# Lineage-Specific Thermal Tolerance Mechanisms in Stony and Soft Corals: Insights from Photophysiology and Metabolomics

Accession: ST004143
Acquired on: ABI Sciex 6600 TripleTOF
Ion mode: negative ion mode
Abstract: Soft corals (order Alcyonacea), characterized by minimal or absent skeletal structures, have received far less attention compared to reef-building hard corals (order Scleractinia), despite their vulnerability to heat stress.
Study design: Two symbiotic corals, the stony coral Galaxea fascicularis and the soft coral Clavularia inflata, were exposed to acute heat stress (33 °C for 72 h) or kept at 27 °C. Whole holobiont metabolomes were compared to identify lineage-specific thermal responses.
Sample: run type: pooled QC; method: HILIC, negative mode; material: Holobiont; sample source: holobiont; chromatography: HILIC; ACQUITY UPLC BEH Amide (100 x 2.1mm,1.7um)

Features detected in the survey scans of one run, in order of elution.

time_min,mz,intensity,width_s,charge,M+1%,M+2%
6.32,341.105,1.4e4,10,1,13,-
6.32,377.082,3.3e3,5,-,-,-
6.32,529.152,3.0e3,5,-,-,-
6.33,609.181,4.1e3,2,-,-,-
6.34,168.026,6.2e3,6,-,-,-
6.34,514.293,2.5e3,4,1,37,-
6.34,315.079,2.4e3,4,-,-,-
6.34,228.035,2.2e3,5,1,26,-
6.35,128.034,1.5e4,6,1,6,-
6.35,556.159,1.0e4,3,1,15,-
6.35,102.055,7.4e3,4,-,-,-
6.37,214.047,1.9e4,4,-,-,-
6.37,600.332,2.3e3,9,-,-,-
6.37,367.102,2.2e3,5,-,-,-
6.38,161.044,9.5e3,8,1,6,-
6.38,241.010,7.9e3,3,-,-,-
6.38,261.053,3.3e3,5,-,-,-
6.38,160.021,2.2e3,3,-,-,-
6.39,239.076,3.5e4,4,1,9,3
6.39,131.045,9.4e3,13,1,5,-
6.39,325.122,3.8e3,4,1,14,-
6.39,359.116,3.3e3,3,-,-,-
6.40,280.102,1.6e4,4,1,11,-
6.40,473.269,4.0e3,6,-,-,-
6.41,617.303,1.6e4,4,1,36,-
6.41,444.169,3.1e3,3,1,19,-
6.41,487.282,2.6e3,5,1,19,-
6.43,331.112,5.7e3,3,1,11,-
6.43,287.122,5.5e3,3,1,20,-
6.43,430.227,4.3e3,4,1,22,-
6.45,341.106,7.8e3,4,-,-,-
6.45,401.126,6.5e3,4,1,15,-
6.45,415.228,2.2e3,11,-,-,-
6.47,372.223,5.9e3,5,-,-,-
6.48,711.400,2.7e3,5,1,33,-
6.48,273.036,2.4e3,3,-,-,-
6.49,132.029,9.2e3,9,1,4,-
6.50,616.264,2.8e3,3,-,-,-
6.51,529.269,3.2e3,3,1,20,-
6.51,490.186,2.5e3,5,1,16,-
6.52,625.250,5.2e3,3,1,25,-
6.53,544.306,3.3e3,5,1,37,-
6.58,558.318,4.3e3,3,1,23,-
6.61,359.166,1.2e4,4,1,15,-
6.62,240.869,2.5e3,7,-,-,-
6.64,345.175,2.8e3,3,-,-,-
6.64,489.262,2.3e3,4,1,23,-
6.65,473.268,2.4e3,6,-,-,-
6.65,230.089,2.3e3,3,-,-,-
6.65,274.101,2.2e3,3,-,-,-
6.66,231.097,2.1e4,3,1,10,-
6.66,245.112,1.8e4,3,-,-,-
6.66,305.133,8.5e3,3,1,13,-
6.66,491.231,4.1e3,2,1,22,-
6.66,327.103,4.1e3,3,1,30,-
6.66,208.021,4.0e3,3,-,-,-
6.67,404.101,9.1e3,9,1,11,-
6.67,421.153,4.3e3,2,1,16,-
6.67,154.061,2.6e3,9,-,-,-
6.68,515.217,6.5e3,4,1,25,5
6.68,671.365,2.6e3,4,1,41,17
6.69,632.210,1.1e4,4,1,27,6
6.69,529.230,3.0e3,4,1,35,-
6.70,258.037,2.8e3,6,-,-,-
6.72,94.980,3.0e3,44,-,-,-
6.74,61.988,1.6e4,42,-,-,-
6.75,501.201,8.2e3,3,-,-,-
6.76,154.946,5.8e3,24,-,-,-
6.77,172.956,6.1e3,25,-,-,-
6.77,293.079,3.4e3,5,-,-,-
6.78,119.016,2.5e3,43,-,-,-
6.80,265.146,1.8e4,31,1,13,-
6.80,194.904,1.1e4,10,-,-,-
6.80,236.990,2.5e3,42,-,-,-
6.82,456.796,3.6e3,4,-,-,-
6.82,487.184,3.0e3,3,1,21,-
6.83,314.863,2.2e4,3,-,-,-
6.83,196.922,1.5e4,4,-,-,-
6.83,259.837,1.5e4,4,-,-,-
6.83,236.882,9.3e3,4,-,-,-
6.83,330.839,9.2e3,3,-,-,-
6.83,118.941,8.2e3,4,-,-,-
6.83,97.959,7.7e3,4,-,-,-
6.83,434.809,7.2e3,4,-,-,-
6.83,316.860,6.9e3,3,-,-,-
6.83,336.852,6.1e3,4,-,-,-
6.83,136.938,4.4e3,4,1,8,16
6.83,156.926,4.1e3,4,-,-,-
6.83,554.754,4.0e3,4,-,-,-
6.83,179.881,3.7e3,3,-,-,-
6.83,232.874,3.2e3,3,-,-,-
6.83,450.785,3.2e3,4,-,-,-
6.83,436.804,3.1e3,2,-,-,-
6.83,570.730,3.1e3,2,-,-,-
6.83,218.900,2.7e3,3,-,-,-
6.83,674.702,2.5e3,4,-,-,-
6.83,276.916,2.2e3,2,-,-,-
6.83,195.926,2.2e3,2,-,-,-
6.84,98.956,4.4e4,4,-,-,-
6.84,174.936,4.1e4,4,-,-,-
6.84,216.906,2.0e4,3,-,-,-
6.84,178.949,8.8e3,4,1,13,12
6.84,96.658,4.1e3,3,-,-,-
6.84,176.916,3.8e3,4,-,-,-
6.86,196.884,4.8e3,5,-,-,-
6.86,176.932,3.1e3,4,-,-,-
6.87,218.942,2.4e3,5,-,-,-
6.88,606.068,1.9e4,4,-,-,-
6.88,252.913,1.6e4,4,1,9,-
6.88,495.082,8.1e3,2,-,-,-
6.88,593.049,7.4e3,2,-,-,-
6.88,487.188,2.7e3,3,-,-,-
6.88,372.067,2.3e3,2,-,-,-
6.88,356.885,2.3e3,3,-,-,-
6.89,358.834,4.4e3,6,-,-,-
6.89,275.105,2.3e3,7,-,-,-
6.90,260.870,3.3e4,4,-,-,-
6.90,478.786,2.4e4,3,-,-,-
6.90,298.856,2.4e4,3,-,-,-
6.90,342.862,1.5e4,3,1,8,8
6.90,420.839,1.1e4,3,-,-,-
6.90,500.764,9.8e3,3,-,-,-
6.90,158.924,7.5e3,3,-,-,-
6.90,522.743,5.8e3,3,-,-,-
6.90,320.880,5.7e3,4,1,14,18
6.90,278.870,4.6e3,4,-,-,-
6.90,276.840,4.6e3,3,-,-,-
6.90,78.959,4.3e3,4,-,-,-
6.90,238.137,4.2e3,3,-,-,-
6.90,294.847,3.8e3,3,-,-,-
6.90,740.660,3.6e3,3,-,-,-
6.90,341.866,3.3e3,3,-,-,-
6.90,220.879,3.1e3,3,-,-,-
6.90,300.852,3.0e3,3,-,-,-
6.90,249.873,2.3e3,3,-,-,-
6.90,282.853,2.3e3,4,-,-,-
6.90,256.092,2.1e3,6,-,-,-
6.91,544.723,2.3e3,4,-,-,-
6.92,274.102,2.0e4,6,-,-,-
6.93,272.881,4.8e3,13,1,20,10
6.94,251.076,2.3e3,9,-,-,-
6.97,415.142,1.7e4,4,1,19,-
6.97,478.137,1.5e4,4,1,18,-
6.97,333.056,9.2e3,3,1,13,-
6.97,475.163,4.4e3,4,1,17,-
6.97,445.127,3.6e3,3,-,-,-
6.98,473.171,3.6e3,3,-,-,-
7.00,558.319,3.9e3,5,1,25,-
7.03,607.178,5.6e3,4,1,16,-
7.05,629.260,2.2e3,6,1,28,-
7.07,565.043,2.5e3,4,-,-,-
7.08,536.134,3.8e3,3,-,-,-
7.09,396.051,7.0e3,4,-,-,-
7.11,300.047,8.5e3,10,-,-,-
7.11,615.246,2.7e3,7,-,-,-
7.13,566.152,1.5e4,4,1,18,6
7.13,503.157,1.3e4,4,1,21,4
7.13,563.178,6.2e3,4,1,22,-
7.13,487.095,3.5e3,4,1,9,-
7.16,870.497,5.6e3,4,1,41,12
7.18,445.048,4.2e3,4,1,11,-
7.18,216.134,2.3e3,8,-,-,-
7.26,259.139,2.1e3,6,-,-,-
7.28,659.247,6.7e3,3,1,35,-
7.31,341.106,4.7e3,7,1,10,-
7.31,404.102,3.5e3,4,-,-,-
7.34,503.157,8.4e3,6,1,14,4
7.34,563.177,2.4e3,6,-,-,-
7.35,566.153,2.5e4,5,1,22,6
7.35,275.087,2.5e3,5,-,-,-
7.41,831.381,3.1e3,3,1,39,12
7.46,699.300,3.7e3,3,1,32,-
7.81,635.199,2.2e3,6,-,-,-
7.87,537.134,1.6e4,6,1,29,-
7.87,257.076,6.4e3,6,-,-,-
7.87,559.113,4.4e3,6,-,-,-
7.87,553.105,2.9e3,6,1,27,-
7.95,238.890,1.7e4,5,-,-,-
7.95,217.002,1.5e4,219,-,-,-
7.95,340.833,8.1e3,2,-,-,-
7.95,400.845,6.2e3,3,1,13,12
7.95,320.868,2.8e3,3,-,-,-
7.95,260.860,2.2e3,3,-,-,-
7.96,422.824,2.1e3,2,-,-,-
8.00,558.608,3.7e3,2,2,38,-
8.00,1118.226,2.8e3,3,1,36,-
8.04,577.193,3.2e3,3,1,26,-
8.05,665.210,5.3e3,4,1,24,-
8.05,728.205,3.4e3,4,1,27,9
8.05,725.231,2.6e3,4,1,30,-
8.09,644.200,3.0e4,2,1,26,7
8.09,321.597,4.7e3,2,-,-,-
8.09,666.179,3.5e3,2,1,35,-
8.16,203.022,7.9e3,170,-,-,-
8.16,174.991,6.4e3,169,-,-,-
8.16,141.016,3.8e3,135,-,-,-
8.19,797.250,4.7e3,3,1,25,7
8.20,159.014,7.3e3,170,-,-,-
8.25,398.821,1.2e4,3,-,-,-
8.26,191.018,2.2e3,53,-,-,-
